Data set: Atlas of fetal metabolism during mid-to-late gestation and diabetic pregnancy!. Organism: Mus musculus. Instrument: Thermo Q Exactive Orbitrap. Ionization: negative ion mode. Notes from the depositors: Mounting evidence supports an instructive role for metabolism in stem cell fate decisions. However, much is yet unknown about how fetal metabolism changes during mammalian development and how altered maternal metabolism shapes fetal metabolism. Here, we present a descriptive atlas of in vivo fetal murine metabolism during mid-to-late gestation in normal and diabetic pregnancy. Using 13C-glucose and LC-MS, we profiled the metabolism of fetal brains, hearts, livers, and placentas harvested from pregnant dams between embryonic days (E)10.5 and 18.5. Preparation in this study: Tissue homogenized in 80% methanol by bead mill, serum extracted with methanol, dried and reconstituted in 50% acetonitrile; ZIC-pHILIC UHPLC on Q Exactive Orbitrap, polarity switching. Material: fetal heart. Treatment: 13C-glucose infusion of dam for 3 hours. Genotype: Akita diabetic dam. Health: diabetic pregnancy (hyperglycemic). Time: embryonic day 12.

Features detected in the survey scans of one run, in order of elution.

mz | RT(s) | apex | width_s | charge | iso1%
132.0686 | 495 | 1.4e5 | 16 | - | -
175.0368 | 495 | 1.1e5 | 22 | - | -
159.0287 | 495 | 1.1e5 | 28 | - | -
267.0721 | 495 | 1.0e5 | 31 | - | -
131.0813 | 495 | 9.3e4 | 22 | - | -
174.0498 | 495 | 9.1e4 | 13 | - | -
174.0088 | 495 | 8.9e4 | 19 | - | -
178.0533 | 495 | 8.6e4 | 16 | - | -
343.0903 | 495 | 6.2e4 | 19 | - | -
174.0548 | 495 | 5.9e4 | 13 | - | -
279.0830 | 495 | 4.8e4 | 16 | - | -
464.1547 | 495 | 4.3e4 | 13 | - | -
283.1045 | 495 | 3.9e4 | 13 | - | -
272.0884 | 495 | 3.8e4 | 19 | - | -
132.0184 | 495 | 3.6e4 | 19 | - | -
223.0277 | 495 | 2.9e4 | 37 | - | -
133.0506 | 498 | 2.3e5 | 16 | - | -
334.1250 | 498 | 2.1e5 | 19 | 1 | 15
302.0681 | 498 | 1.1e5 | 19 | - | -
132.0356 | 498 | 1.0e5 | 19 | - | -
133.0151 | 498 | 8.8e4 | 16 | - | -
645.2143 | 498 | 7.0e4 | 16 | - | -
462.1487 | 498 | 6.6e4 | 16 | - | -
132.0387 | 498 | 6.4e4 | 13 | - | -
278.0515 | 498 | 6.3e4 | 47 | - | -
357.1061 | 498 | 6.0e4 | 19 | - | -
463.1516 | 498 | 5.2e4 | 13 | - | -
134.0186 | 498 | 5.2e4 | 19 | - | -
304.0748 | 498 | 4.4e4 | 12 | - | -
279.0262 | 498 | 4.3e4 | 16 | - | -
382.0998 | 498 | 4.0e4 | 16 | - | -
132.9913 | 498 | 3.9e4 | 13 | - | -
137.0232 | 498 | 2.7e4 | 22 | - | -
301.0648 | 501 | 2.1e5 | 19 | - | -
174.0660 | 501 | 1.9e5 | 22 | 1 | 15
181.0133 | 501 | 1.7e5 | 25 | - | -
116.0057 | 501 | 1.5e5 | 19 | - | -
89.0425 | 501 | 1.1e5 | 22 | - | -
303.0715 | 501 | 8.8e4 | 19 | - | -
182.9717 | 501 | 8.2e4 | 495 | - | -
329.0597 | 501 | 7.4e4 | 12 | - | -
174.1024 | 501 | 7.2e4 | 19 | - | -
265.0673 | 501 | 7.2e4 | 16 | - | -
117.0091 | 501 | 5.1e4 | 22 | - | -
90.0457 | 501 | 4.2e4 | 22 | - | -
266.0705 | 501 | 4.2e4 | 12 | - | -
247.0388 | 501 | 3.5e4 | 25 | - | -
186.1127 | 501 | 3.0e4 | 459 | - | -
105.9346 | 501 | 2.1e4 | 48 | - | -
132.0131 | 504 | 2.9e5 | 25 | - | -
131.0337 | 504 | 2.9e5 | 22 | 1 | 16
289.0562 | 504 | 2.0e5 | 16 | - | -
300.0484 | 504 | 2.0e5 | 22 | 1 | 16
366.0669 | 504 | 1.5e5 | 22 | - | -
448.1329 | 504 | 1.0e5 | 16 | - | -
343.1171 | 504 | 9.7e4 | 19 | - | -
384.0777 | 504 | 9.5e4 | 19 | - | -
449.1364 | 504 | 5.5e4 | 12 | - | -
134.0528 | 504 | 5.3e4 | 16 | - | -
450.1395 | 504 | 5.1e4 | 12 | - | -
474.1443 | 504 | 4.8e4 | 34 | - | -
184.0355 | 504 | 4.3e4 | 16 | - | -
303.0231 | 504 | 3.7e4 | 12 | - | -
305.9950 | 504 | 3.6e4 | 16 | - | -
264.0407 | 504 | 3.3e4 | 13 | - | -
426.1611 | 504 | 2.8e4 | 16 | - | -
154.0109 | 507 | 2.4e5 | 22 | - | -
304.0435 | 507 | 2.3e5 | 16 | 1 | 33
308.0983 | 507 | 1.3e5 | 19 | - | -
346.0385 | 507 | 7.0e4 | 16 | - | -
337.0776 | 507 | 6.8e4 | 22 | - | -
155.0142 | 507 | 6.8e4 | 22 | - | -
326.0252 | 507 | 6.7e4 | 16 | - | -
191.0268 | 507 | 6.0e4 | 13 | - | -
374.0852 | 507 | 5.4e4 | 22 | - | -
284.0384 | 507 | 4.9e4 | 13 | - | -
307.0535 | 507 | 4.4e4 | 13 | - | -
147.0227 | 507 | 4.4e4 | 44 | - | -
392.0959 | 507 | 4.2e4 | 19 | - | -
187.9869 | 507 | 4.0e4 | 29 | - | -
156.0178 | 507 | 4.0e4 | 19 | - | -
344.1210 | 507 | 3.9e4 | 19 | - | -
319.0774 | 507 | 3.3e4 | 16 | - | -
190.0134 | 507 | 2.9e4 | 22 | - | -
209.0084 | 507 | 2.3e4 | 22 | - | -
311.1083 | 507 | 1.9e4 | 13 | - | -
165.0393 | 511 | 3.0e5 | 41 | - | -
174.0154 | 511 | 2.8e5 | 28 | - | -
80.9733 | 511 | 2.5e5 | 16 | - | -
85.0281 | 511 | 2.3e5 | 35 | - | -
274.1042 | 511 | 1.8e5 | 16 | - | -
99.0074 | 511 | 1.7e5 | 41 | - | -
186.0397 | 511 | 1.6e5 | 19 | - | -
558.0630 | 511 | 1.3e5 | 19 | - | -
337.0408 | 511 | 8.1e4 | 22 | - | -
366.0424 | 511 | 6.9e4 | 19 | - | -
355.0513 | 511 | 6.7e4 | 29 | - | -
149.0328 | 511 | 6.4e4 | 32 | - | -
130.9974 | 511 | 6.3e4 | 32 | - | -
364.0494 | 511 | 6.0e4 | 16 | - | -
